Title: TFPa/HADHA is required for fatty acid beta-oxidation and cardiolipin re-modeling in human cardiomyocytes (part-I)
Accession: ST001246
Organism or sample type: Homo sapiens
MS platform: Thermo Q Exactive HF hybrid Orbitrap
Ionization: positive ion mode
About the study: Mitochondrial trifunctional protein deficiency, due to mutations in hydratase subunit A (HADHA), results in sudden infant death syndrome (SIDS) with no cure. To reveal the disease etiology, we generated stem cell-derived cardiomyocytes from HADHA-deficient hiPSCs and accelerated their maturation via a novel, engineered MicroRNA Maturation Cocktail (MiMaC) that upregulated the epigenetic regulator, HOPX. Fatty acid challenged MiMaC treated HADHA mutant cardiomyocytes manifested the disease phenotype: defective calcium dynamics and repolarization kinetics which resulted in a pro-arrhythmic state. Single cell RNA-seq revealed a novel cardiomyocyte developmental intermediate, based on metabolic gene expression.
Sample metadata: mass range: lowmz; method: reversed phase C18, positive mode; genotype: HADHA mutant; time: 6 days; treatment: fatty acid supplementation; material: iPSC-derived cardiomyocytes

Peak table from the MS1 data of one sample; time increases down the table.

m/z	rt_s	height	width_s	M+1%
605.5500	446	2.9e5	4	49
661.5169	446	2.7e5	3	43
341.3052	446	2.2e5	4	-
668.6190	446	2.1e5	4	49
703.5017	446	1.9e5	4	28
724.6808	446	2.0e5	3	-
672.5632	447	2.3e5	4	22
666.6033	448	5.8e5	5	50
671.5602	448	4.7e5	5	-
580.6026	448	3.3e5	2	39
735.7339	448	2.0e6	4	53
692.6663	448	6.1e5	4	33
686.5851	448	3.3e5	4	47
812.6971	448	3.2e5	4	-
750.5581	448	2.6e5	8	-
721.7176	448	2.5e5	4	-
835.6823	448	2.5e5	4	-
707.6784	448	2.3e5	3	-
706.6823	448	2.1e5	4	-
749.7493	449	8.3e5	5	-
269.2261	450	4.6e5	5	13
728.5688	450	3.1e5	5	49
138.0914	450	2.4e5	36	-
213.2323	450	2.0e5	2	-
214.9519	450	1.7e5	2	-
130.1533	450	1.7e5	2	-
604.6024	450	1.5e6	4	42
834.6795	450	5.3e5	5	-
750.7521	450	5.2e5	4	-
666.6507	450	2.3e5	3	-
948.7628	450	2.2e5	5	-
709.7183	451	5.9e5	4	46
124.0870	451	3.7e5	5	-
723.7337	451	2.8e5	4	40
702.5535	451	1.9e5	2	-
196.1591	452	1.8e5	5	-
719.7383	452	1.7e5	4	59
632.6324	453	8.7e5	6	42
628.6002	453	3.0e5	5	-
654.6155	453	2.4e5	4	-
164.9300	454	1.7e5	4	-
606.6184	454	9.6e5	5	44
129.1022	454	5.9e5	36	9
693.7231	454	2.4e5	5	-
279.1771	455	3.0e5	68	-
214.1087	455	2.1e5	7	-
653.5477	455	2.0e5	4	63
580.2960	455	1.8e5	7	-
254.8238	455	1.9e5	26	-
369.3517	455	3.2e5	5	-
619.5059	455	2.4e5	4	64
217.9668	456	1.9e5	2	-
213.2319	456	1.8e5	5	-
211.1936	458	8.1e5	92	-
225.2092	458	6.4e5	80	-
125.1074	458	4.0e5	27	-
227.2063	458	2.4e5	8	-
149.0161	459	1.8e5	5	-
214.0328	459	1.8e5	15	-
314.7792	459	1.6e5	6	-
256.8206	459	2.5e5	23	-
301.1944	459	2.0e5	2	-
217.9685	459	2.0e5	7	-
210.3133	459	1.9e5	4	-
130.1616	460	4.9e5	3	-
166.0976	460	3.2e5	189	-
691.4179	460	2.3e5	10	-
130.1536	461	2.2e5	7	-
429.2401	461	2.0e5	10	-
214.1490	461	1.6e5	4	-
214.0991	462	8.0e5	14	-
198.8623	462	2.0e5	5	-
524.4588	463	1.4e6	5	40
196.1591	463	1.9e5	16	-
650.6441	463	1.8e5	3	-
786.6365	463	1.7e5	5	-
692.6187	464	5.5e5	5	47
697.5744	464	5.1e5	5	44
708.7337	464	3.3e5	5	-
213.1909	464	2.9e5	38	-
621.6294	464	1.0e6	5	-
271.2330	464	7.9e5	6	-
196.1797	464	2.0e5	2	-
135.0838	464	5.2e5	12	-
547.4483	464	1.8e5	4	32
622.6329	465	4.4e5	5	-
125.1074	465	4.1e5	5	-
643.6108	465	2.7e5	4	23
145.1012	466	2.7e5	5	-
663.4533	466	2.6e5	12	-
189.1637	466	2.6e5	5	-
175.1482	466	1.8e5	3	-
709.7371	466	1.7e5	3	-
573.4645	466	4.3e5	4	44
149.0163	466	2.3e5	6	-
196.1798	466	1.7e5	4	-
130.1533	467	2.1e5	14	-
198.1767	468	2.7e5	24	-
210.0843	468	1.8e5	4	-
550.4745	468	1.6e6	5	45
